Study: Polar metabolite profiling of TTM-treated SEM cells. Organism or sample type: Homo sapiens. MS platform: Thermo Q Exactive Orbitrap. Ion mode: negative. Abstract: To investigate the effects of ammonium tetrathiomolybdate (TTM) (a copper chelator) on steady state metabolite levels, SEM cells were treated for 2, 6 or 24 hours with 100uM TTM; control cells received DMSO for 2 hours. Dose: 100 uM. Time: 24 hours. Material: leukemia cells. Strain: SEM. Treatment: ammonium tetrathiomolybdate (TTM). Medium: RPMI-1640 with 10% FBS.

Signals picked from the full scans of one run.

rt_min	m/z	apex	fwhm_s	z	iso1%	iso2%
10.61	349.021	1.3e7	20	1	12	4
10.61	193.035	8.2e6	17	-	-	-
10.61	355.015	3.9e6	16	1	14	-
10.63	133.014	1.1e8	13	1	4	1
10.65	318.015	4.0e6	10	-	-	-
10.67	163.024	6.1e7	5	-	-	-
10.67	115.003	1.1e7	6	1	5	-
10.67	422.038	4.7e6	13	1	13	-
10.67	236.041	4.7e6	13	1	10	-
10.69	192.051	1.4e7	12	1	5	-
10.71	179.056	1.5e7	14	1	7	-
10.73	170.993	1.1e7	12	1	7	-
10.73	393.067	5.9e6	17	1	17	-
10.73	321.046	4.1e6	15	1	11	-
10.77	505.987	8.4e6	20	-	-	-
10.79	119.035	7.7e6	6	1	5	-
10.79	198.004	6.9e6	15	1	10	-
10.79	247.045	6.6e6	13	1	12	-
10.81	217.035	3.6e7	15	1	9	1
10.81	136.033	1.1e7	5	-	-	-
10.83	311.061	1.9e7	14	1	12	3
10.83	94.980	1.1e7	8	-	-	-
10.85	393.011	8.6e7	20	1	12	3
10.85	392.015	2.1e7	20	-	-	-
10.86	379.032	1.1e7	19	1	13	4
10.86	407.027	5.9e6	15	1	15	-
10.88	191.019	2.5e7	14	1	8	2
10.88	351.037	1.9e7	5	1	10	-
10.88	321.026	7.8e6	5	-	-	-
10.88	279.052	6.5e6	5	1	7	-
10.88	350.041	4.6e6	5	-	-	-
10.88	307.047	4.0e6	13	1	10	-
10.88	381.048	3.8e6	5	-	-	-
10.92	207.014	1.2e8	21	1	6	2
10.92	437.018	3.8e6	27	1	18	-
10.94	135.030	4.4e8	23	1	4	1
10.94	415.036	6.6e6	22	1	17	6
10.94	261.024	5.2e6	17	1	10	-
10.96	423.022	2.7e8	19	1	14	4
10.96	422.025	6.5e7	19	-	-	-
